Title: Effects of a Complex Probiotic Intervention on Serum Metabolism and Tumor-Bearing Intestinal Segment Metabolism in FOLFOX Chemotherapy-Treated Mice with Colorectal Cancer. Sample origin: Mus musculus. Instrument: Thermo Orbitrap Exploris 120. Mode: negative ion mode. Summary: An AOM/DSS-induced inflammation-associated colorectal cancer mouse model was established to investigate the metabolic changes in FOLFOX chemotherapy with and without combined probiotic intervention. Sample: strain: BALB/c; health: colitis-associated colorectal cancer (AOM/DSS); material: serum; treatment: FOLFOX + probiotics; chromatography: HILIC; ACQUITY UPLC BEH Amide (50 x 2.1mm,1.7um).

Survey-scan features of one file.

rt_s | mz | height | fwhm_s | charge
4 | 247.916 | 2.7e4 | 8 | -
4 | 507.777 | 1.9e4 | 3 | -
5 | 94.984 | 2.8e4 | 7 | -
5 | 236.860 | 2.1e4 | 6 | -
5 | 350.906 | 2.0e4 | 9 | -
5 | 203.988 | 1.9e4 | 6 | -
6 | 576.781 | 1.9e4 | 5 | -
8 | 195.138 | 2.2e4 | 6 | -
8 | 691.327 | 2.0e4 | 6 | -
8 | 207.944 | 1.8e4 | 5 | -
9 | 366.880 | 2.6e4 | 8 | -
9 | 157.086 | 2.4e4 | 7 | -
9 | 238.993 | 2.2e4 | 6 | -
12 | 248.972 | 2.4e5 | 3 | -
13 | 365.032 | 1.6e6 | 2 | -
13 | 337.037 | 8.5e5 | 3 | -
14 | 73.029 | 1.2e6 | 33 | -
14 | 353.032 | 1.1e6 | 3 | -
14 | 353.212 | 8.0e5 | 4 | -
14 | 250.144 | 6.4e5 | 3 | -
15 | 294.004 | 1.6e6 | 2 | -
16 | 630.474 | 1.7e6 | 3 | -
16 | 206.996 | 1.5e6 | 3 | -
16 | 247.027 | 1.0e6 | 3 | -
16 | 299.025 | 6.6e5 | 3 | -
18 | 199.169 | 1.0e6 | 4 | -
18 | 121.029 | 9.4e5 | 3 | -
18 | 792.533 | 1.5e6 | 5 | -
20 | 297.133 | 1.5e6 | 3 | -
20 | 795.547 | 1.8e6 | 3 | -
20 | 872.641 | 1.6e6 | 3 | -
20 | 780.586 | 1.1e6 | 7 | -
20 | 763.591 | 7.9e5 | 3 | -
20 | 110.975 | 6.3e5 | 3 | -
21 | 364.208 | 8.7e5 | 4 | -
22 | 1066.833 | 1.9e6 | 4 | 1
22 | 1041.823 | 1.9e6 | 3 | 1
22 | 429.284 | 1.6e6 | 5 | -
22 | 1090.833 | 1.5e6 | 3 | -
22 | 1112.820 | 1.4e6 | 3 | 1
22 | 983.810 | 1.4e6 | 3 | -
22 | 363.250 | 1.3e6 | 5 | -
22 | 366.225 | 1.1e6 | 3 | -
22 | 465.302 | 9.2e5 | 6 | -
22 | 958.798 | 5.2e5 | 4 | -
22 | 379.224 | 4.9e5 | 4 | -
22 | 1092.848 | 4.6e5 | 3 | -
22 | 335.077 | 1.8e6 | 5 | -
22 | 1114.834 | 1.3e6 | 5 | -
22 | 415.214 | 1.3e6 | 4 | -
22 | 423.219 | 1.2e6 | 3 | -
22 | 399.219 | 1.2e6 | 3 | -
22 | 1063.807 | 1.1e6 | 4 | -
22 | 412.208 | 1.1e6 | 3 | -
22 | 70.312 | 8.2e5 | 3 | -
22 | 1029.796 | 7.6e5 | 3 | -
22 | 204.980 | 5.6e5 | 3 | -
23 | 605.453 | 1.6e6 | 3 | -
23 | 1108.787 | 8.6e5 | 5 | -
23 | 325.182 | 6.9e5 | 5 | -
24 | 119.975 | 1.9e6 | 7 | -
24 | 573.427 | 1.1e6 | 2 | -
24 | 579.387 | 1.0e6 | 5 | -
24 | 575.442 | 1.0e6 | 3 | -
24 | 425.162 | 9.7e5 | 4 | -
24 | 215.001 | 8.7e5 | 9 | -
24 | 353.207 | 8.2e5 | 5 | -
24 | 957.796 | 7.7e5 | 4 | -
24 | 577.372 | 6.0e5 | 4 | -
24 | 171.055 | 1.6e6 | 3 | -
24 | 771.514 | 1.5e6 | 3 | -
24 | 187.040 | 8.0e5 | 7 | -
24 | 311.167 | 4.9e5 | 8 | -
25 | 881.514 | 1.5e6 | 2 | -
25 | 907.529 | 1.3e6 | 2 | -
25 | 99.008 | 1.1e6 | 3 | -
25 | 899.527 | 9.8e5 | 3 | -
25 | 268.030 | 7.2e5 | 3 | -
25 | 111.008 | 6.7e5 | 3 | -
26 | 423.237 | 1.6e6 | 3 | -
26 | 265.179 | 1.5e6 | 2 | -
26 | 445.188 | 1.3e6 | 6 | 1
26 | 114.019 | 1.0e6 | 2 | -
26 | 901.540 | 9.7e5 | 9 | -
26 | 211.133 | 8.5e5 | 3 | -
26 | 915.557 | 8.0e5 | 3 | -
26 | 179.988 | 4.6e5 | 11 | -
26 | 227.164 | 3.7e5 | 3 | -
26 | 503.408 | 3.7e5 | 5 | -
26 | 361.236 | 1.8e6 | 3 | -
26 | 888.625 | 1.6e6 | 2 | 1
26 | 914.641 | 1.6e6 | 2 | -
26 | 866.544 | 1.5e6 | 2 | -
26 | 886.611 | 1.4e6 | 4 | -
26 | 211.058 | 1.3e6 | 2 | -
26 | 916.653 | 7.5e5 | 2 | -
26 | 934.613 | 7.3e5 | 2 | -
26 | 167.107 | 5.2e5 | 3 | -
26 | 501.392 | 3.3e5 | 6 | -
26 | 249.024 | 2.4e5 | 11 | -
27 | 196.027 | 1.8e6 | 3 | -
27 | 243.195 | 1.8e6 | 3 | -
27 | 763.557 | 1.7e6 | 2 | -
27 | 221.081 | 1.4e6 | 2 | -
27 | 233.117 | 1.2e6 | 3 | -
27 | 555.439 | 9.1e5 | 5 | -
27 | 311.221 | 8.7e5 | 3 | -
27 | 360.128 | 8.6e5 | 3 | -
27 | 814.516 | 6.4e5 | 5 | -
27 | 425.253 | 6.0e5 | 6 | -
27 | 870.676 | 5.2e5 | 6 | -
27 | 119.016 | 4.9e5 | 9 | -
27 | 84.620 | 2.7e5 | 6 | -
28 | 779.484 | 1.8e6 | 2 | -
28 | 443.173 | 1.8e6 | 3 | -
28 | 871.688 | 1.5e6 | 7 | 1
28 | 765.510 | 1.4e6 | 3 | -
28 | 865.640 | 1.3e6 | 7 | -
28 | 333.109 | 1.2e6 | 3 | -
28 | 155.107 | 9.8e5 | 5 | -
28 | 163.060 | 9.3e5 | 3 | -
28 | 553.372 | 8.4e5 | 7 | -
28 | 903.596 | 5.4e5 | 2 | -
28 | 222.764 | 3.0e5 | 5 | -
28 | 127.947 | 2.2e5 | 6 | -
28 | 500.190 | 1.6e6 | 3 | -
28 | 413.180 | 9.8e5 | 3 | -
28 | 242.048 | 8.6e5 | 3 | -
28 | 178.843 | 7.4e5 | 4 | -
28 | 860.477 | 7.2e5 | 4 | 1
28 | 868.520 | 6.0e5 | 3 | -
28 | 184.822 | 5.3e5 | 3 | -
28 | 180.826 | 4.8e5 | 3 | -
28 | 790.611 | 4.1e5 | 7 | -
28 | 194.012 | 3.8e5 | 5 | -
28 | 198.798 | 3.8e5 | 3 | -
28 | 747.562 | 3.6e5 | 7 | -
28 | 158.844 | 3.3e5 | 3 | -
28 | 375.603 | 2.2e5 | 3 | -
29 | 313.237 | 1.8e6 | 3 | -
29 | 836.476 | 1.5e6 | 3 | 1
29 | 864.510 | 1.5e6 | 3 | 1
29 | 801.548 | 1.2e6 | 3 | -
29 | 840.492 | 1.1e6 | 4 | -
29 | 215.164 | 1.1e6 | 8 | -
29 | 890.506 | 1.1e6 | 5 | 1
29 | 886.475 | 1.0e6 | 4 | 1
29 | 869.670 | 9.5e5 | 7 | -
29 | 182.824 | 8.6e5 | 3 | -
29 | 888.508 | 8.3e5 | 5 | 1
29 | 884.477 | 8.0e5 | 5 | 1
29 | 180.841 | 8.0e5 | 4 | -
29 | 987.640 | 7.7e5 | 3 | 1
29 | 142.916 | 6.6e5 | 3 | -
29 | 961.622 | 6.6e5 | 3 | -
29 | 959.609 | 6.5e5 | 3 | 1
29 | 160.842 | 6.4e5 | 3 | -
29 | 140.919 | 6.1e5 | 3 | -
29 | 174.055 | 5.7e5 | 3 | -
29 | 273.974 | 4.9e5 | 4 | -
29 | 787.593 | 4.9e5 | 7 | -
29 | 271.976 | 4.7e5 | 4 | -
29 | 900.630 | 4.2e5 | 5 | 1
29 | 924.627 | 4.2e5 | 5 | -
29 | 1007.607 | 4.0e5 | 3 | -
29 | 141.091 | 3.9e5 | 6 | -
29 | 284.053 | 3.9e5 | 3 | -
29 | 843.657 | 3.7e5 | 6 | -
29 | 388.178 | 3.1e5 | 3 | -
29 | 983.607 | 2.8e5 | 4 | -
29 | 1012.644 | 2.8e5 | 3 | -
29 | 902.640 | 2.6e5 | 3 | -
29 | 455.315 | 2.5e5 | 3 | -
30 | 897.452 | 1.7e6 | 3 | 1
30 | 151.947 | 1.6e6 | 17 | -
30 | 243.043 | 1.6e6 | 4 | -
30 | 895.454 | 1.3e6 | 3 | 1
30 | 90.614 | 7.3e5 | 3 | -
30 | 403.187 | 6.6e5 | 3 | -
30 | 258.963 | 4.9e5 | 3 | -
30 | 197.042 | 4.6e5 | 4 | -
30 | 90.726 | 3.2e5 | 5 | -
30 | 71.050 | 2.8e5 | 5 | -
30 | 229.180 | 2.5e5 | 5 | -
30 | 224.762 | 2.5e5 | 3 | -
30 | 253.143 | 1.4e6 | 6 | -
30 | 443.142 | 9.0e5 | 3 | -
30 | 363.216 | 8.5e5 | 3 | -
30 | 445.139 | 8.0e5 | 3 | -
30 | 210.007 | 7.3e5 | 4 | -
30 | 156.990 | 5.8e5 | 9 | -
30 | 874.610 | 4.9e5 | 4 | 1
30 | 256.965 | 2.9e5 | 3 | -
30 | 903.548 | 1.8e5 | 5 | -
31 | 217.002 | 1.1e6 | 8 | -
31 | 155.001 | 1.0e6 | 12 | -
31 | 333.205 | 9.1e5 | 3 | -
31 | 789.610 | 8.9e5 | 7 | -
31 | 172.957 | 8.5e5 | 9 | -
31 | 315.252 | 7.0e5 | 3 | -
31 | 496.271 | 6.8e5 | 3 | -
31 | 125.035 | 6.2e5 | 3 | -
31 | 207.050 | 5.7e5 | 4 | -
31 | 197.117 | 3.2e5 | 7 | -
31 | 926.605 | 3.1e5 | 6 | -
31 | 201.024 | 2.6e5 | 5 | -
31 | 531.297 | 2.6e5 | 3 | -
31 | 208.064 | 2.4e5 | 3 | -
32 | 792.576 | 7.4e5 | 9 | -
32 | 168.102 | 5.9e5 | 3 | -
32 | 139.076 | 4.7e5 | 5 | -
32 | 178.050 | 4.7e5 | 5 | -
32 | 76.970 | 4.0e5 | 7 | -
32 | 946.571 | 3.1e5 | 5 | -
32 | 227.164 | 1.6e5 | 3 | -
32 | 912.572 | 1.9e6 | 2 | -
32 | 882.660 | 1.6e6 | 3 | -
32 | 99.178 | 1.5e6 | 2 | -
32 | 874.593 | 1.4e6 | 2 | -
32 | 912.508 | 7.1e5 | 6 | 1
32 | 164.034 | 7.1e5 | 3 | -
32 | 974.603 | 5.9e5 | 3 | -
32 | 950.605 | 3.4e5 | 4 | -
32 | 227.128 | 3.4e5 | 5 | -
32 | 127.076 | 2.7e5 | 3 | -
32 | 992.654 | 2.4e5 | 3 | -
32 | 127.039 | 2.1e5 | 3 | -
32 | 321.073 | 1.9e5 | 7 | -
33 | 151.050 | 1.8e6 | 3 | -
33 | 187.133 | 1.6e6 | 5 | -
33 | 982.648 | 1.2e6 | 3 | -
33 | 147.029 | 9.8e5 | 4 | -
33 | 80.965 | 9.5e5 | 12 | -
33 | 948.626 | 4.6e5 | 4 | -
33 | 132.996 | 4.1e5 | 4 | -
33 | 96.942 | 4.0e5 | 22 | -
33 | 156.943 | 3.1e5 | 13 | -
34 | 888.570 | 1.9e6 | 3 | 1
34 | 788.556 | 1.5e6 | 3 | 1
34 | 89.175 | 1.1e6 | 3 | -
34 | 327.107 | 8.0e5 | 3 | -
34 | 98.954 | 7.1e5 | 3 | -
34 | 99.401 | 6.0e5 | 3 | -
34 | 96.735 | 5.7e5 | 3 | -
34 | 89.286 | 5.6e5 | 3 | -
34 | 180.033 | 4.7e5 | 5 | -
34 | 883.620 | 4.2e5 | 3 | -
34 | 591.460 | 3.9e5 | 11 | -
34 | 293.086 | 3.7e5 | 4 | -
34 | 573.450 | 3.7e5 | 9 | -
34 | 114.019 | 3.2e5 | 3 | -
34 | 764.556 | 1.6e6 | 4 | 1
34 | 952.586 | 1.6e6 | 3 | -
34 | 862.556 | 1.6e6 | 3 | 1
34 | 248.079 | 1.5e6 | 7 | 2
34 | 86.508 | 1.3e6 | 4 | -
34 | 577.481 | 1.1e6 | 5 | 1
34 | 96.287 | 7.5e5 | 3 | -
34 | 85.836 | 7.2e5 | 3 | -
34 | 956.619 | 6.5e5 | 5 | -
34 | 920.594 | 6.5e5 | 5 | -
34 | 798.540 | 6.3e5 | 3 | -
34 | 86.620 | 6.0e5 | 4 | -
34 | 943.597 | 5.9e5 | 7 | -
34 | 834.630 | 5.9e5 | 3 | -
34 | 345.205 | 5.8e5 | 7 | -
34 | 89.399 | 5.1e5 | 3 | -
34 | 557.360 | 4.0e5 | 3 | -
34 | 593.476 | 3.7e5 | 9 | -
34 | 89.510 | 3.2e5 | 3 | -
34 | 791.575 | 2.8e5 | 3 | -
35 | 924.556 | 1.5e6 | 3 | 1
35 | 86.396 | 9.1e5 | 3 | -
35 | 209.030 | 6.3e5 | 2 | -
35 | 810.627 | 4.8e5 | 5 | -
35 | 955.614 | 4.5e5 | 4 | -
35 | 579.496 | 4.3e5 | 4 | -
35 | 365.195 | 3.9e5 | 9 | -
36 | 732.493 | 1.9e6 | 3 | 1
36 | 720.493 | 1.8e6 | 5 | 1
36 | 86.284 | 1.5e6 | 4 | -
36 | 786.505 | 1.5e6 | 3 | 1
36 | 80.390 | 1.4e6 | 3 | -
36 | 858.618 | 1.4e6 | 5 | 1
36 | 744.495 | 1.2e6 | 3 | 1
36 | 718.478 | 1.1e6 | 2 | 1
36 | 575.465 | 1.0e6 | 5 | 1
36 | 810.505 | 9.4e5 | 3 | -
36 | 734.508 | 9.4e5 | 6 | -
36 | 838.555 | 8.5e5 | 4 | 1
36 | 529.329 | 7.5e5 | 4 | -
36 | 93.733 | 6.6e5 | 3 | -
36 | 336.147 | 5.3e5 | 5 | -
36 | 86.732 | 5.0e5 | 5 | -
36 | 794.567 | 4.9e5 | 3 | -
36 | 145.086 | 4.2e5 | 5 | -
36 | 241.082 | 1.5e6 | 3 | -
36 | 93.621 | 1.1e6 | 4 | -
36 | 83.618 | 8.6e5 | 5 | -
36 | 708.493 | 8.3e5 | 4 | 1
36 | 301.102 | 7.4e5 | 2 | -
36 | 694.479 | 5.1e5 | 3 | -
36 | 211.046 | 4.9e5 | 3 | -
36 | 771.569 | 4.2e5 | 4 | -
36 | 267.070 | 2.7e5 | 5 | -
37 | 91.066 | 1.9e6 | 5 | -
37 | 201.112 | 5.6e5 | 8 | -
37 | 91.177 | 4.6e5 | 4 | -
37 | 760.487 | 3.5e5 | 5 | -
38 | 799.556 | 9.3e5 | 5 | -
38 | 194.048 | 4.2e5 | 5 | -
38 | 204.145 | 3.1e5 | 3 | -
38 | 163.025 | 1.4e6 | 3 | -
38 | 84.723 | 1.2e6 | 5 | -
38 | 77.612 | 8.5e5 | 3 | -
38 | 80.965 | 7.7e5 | 17 | -
38 | 85.171 | 7.3e5 | 4 | -
38 | 672.495 | 7.1e5 | 3 | -
38 | 339.107 | 6.4e5 | 5 | -
38 | 902.570 | 6.3e5 | 6 | 1
38 | 80.503 | 5.9e5 | 4 | -
38 | 686.509 | 5.7e5 | 3 | -
38 | 80.838 | 5.2e5 | 4 | -
38 | 84.834 | 5.1e5 | 4 | -
38 | 254.175 | 4.5e5 | 5 | -
38 | 240.159 | 4.2e5 | 6 | -
38 | 88.175 | 3.5e5 | 4 | -
38 | 85.282 | 3.3e5 | 3 | -
38 | 932.617 | 3.0e5 | 4 | -
39 | 906.604 | 1.8e6 | 4 | 1
39 | 359.184 | 1.3e6 | 3 | -
39 | 327.231 | 1.3e6 | 4 | -
39 | 287.006 | 1.3e6 | 5 | -
39 | 142.060 | 1.2e6 | 5 | -
39 | 80.951 | 1.2e6 | 3 | -
39 | 80.727 | 1.1e6 | 5 | -
39 | 904.587 | 1.0e6 | 5 | 1
39 | 266.138 | 1.0e6 | 4 | -
39 | 82.504 | 1.0e6 | 3 | -
39 | 252.159 | 1.0e6 | 4 | -
39 | 163.039 | 9.8e5 | 13 | -
39 | 77.836 | 9.2e5 | 3 | -
39 | 795.543 | 8.7e5 | 5 | 1
39 | 876.554 | 8.6e5 | 3 | -
39 | 199.133 | 8.1e5 | 3 | -
39 | 271.190 | 7.7e5 | 3 | -
39 | 770.565 | 7.7e5 | 4 | -
39 | 79.390 | 7.4e5 | 2 | -
39 | 920.581 | 7.4e5 | 3 | -
39 | 696.492 | 7.4e5 | 3 | -
39 | 784.618 | 7.2e5 | 3 | -
39 | 226.143 | 7.1e5 | 4 | -
39 | 794.536 | 6.8e5 | 9 | -
39 | 82.056 | 6.7e5 | 3 | -
39 | 88.064 | 6.5e5 | 5 | -
39 | 287.221 | 6.4e5 | 3 | -
39 | 892.552 | 6.4e5 | 3 | -
39 | 916.562 | 6.2e5 | 8 | -
39 | 166.050 | 5.9e5 | 5 | -
39 | 175.024 | 5.5e5 | 9 | -
39 | 519.403 | 5.4e5 | 7 | -
39 | 173.008 | 5.2e5 | 7 | -
39 | 521.418 | 4.9e5 | 9 | -
39 | 81.062 | 4.9e5 | 3 | -
39 | 242.056 | 4.8e5 | 5 | -
39 | 377.232 | 4.7e5 | 5 | -
39 | 90.950 | 4.6e5 | 5 | -
39 | 772.575 | 4.6e5 | 6 | -
39 | 157.123 | 4.5e5 | 5 | -
39 | 147.044 | 4.1e5 | 3 | -
39 | 161.998 | 4.1e5 | 3 | -
39 | 205.034 | 4.0e5 | 7 | -
39 | 86.024 | 4.0e5 | 5 | -
39 | 503.313 | 3.9e5 | 4 | -
39 | 130.065 | 3.7e5 | 3 | -
39 | 918.566 | 3.6e5 | 5 | -
39 | 311.167 | 3.5e5 | 35 | -
39 | 735.512 | 3.4e5 | 5 | -
39 | 250.143 | 3.3e5 | 5 | -
39 | 173.071 | 3.1e5 | 5 | -
39 | 107.050 | 2.9e5 | 5 | -
39 | 241.216 | 2.8e5 | 6 | -
39 | 327.216 | 2.6e5 | 6 | -
39 | 304.235 | 2.5e5 | 7 | -
39 | 79.957 | 2.4e5 | 9 | -
39 | 285.061 | 2.2e5 | 10 | -
40 | 99.008 | 1.4e6 | 7 | -
40 | 862.574 | 1.3e6 | 5 | 1
40 | 499.282 | 1.3e6 | 5 | 1
40 | 339.056 | 9.6e5 | 3 | -
40 | 496.270 | 8.2e5 | 4 | -
40 | 145.050 | 7.5e5 | 6 | -
40 | 349.148 | 7.3e5 | 5 | -
40 | 201.148 | 7.1e5 | 4 | -
40 | 351.216 | 6.7e5 | 4 | -
40 | 211.096 | 6.6e5 | 3 | -
40 | 512.267 | 6.5e5 | 5 | -
40 | 251.095 | 6.1e5 | 32 | -
40 | 161.045 | 6.0e5 | 34 | -
40 | 147.011 | 5.9e5 | 7 | -
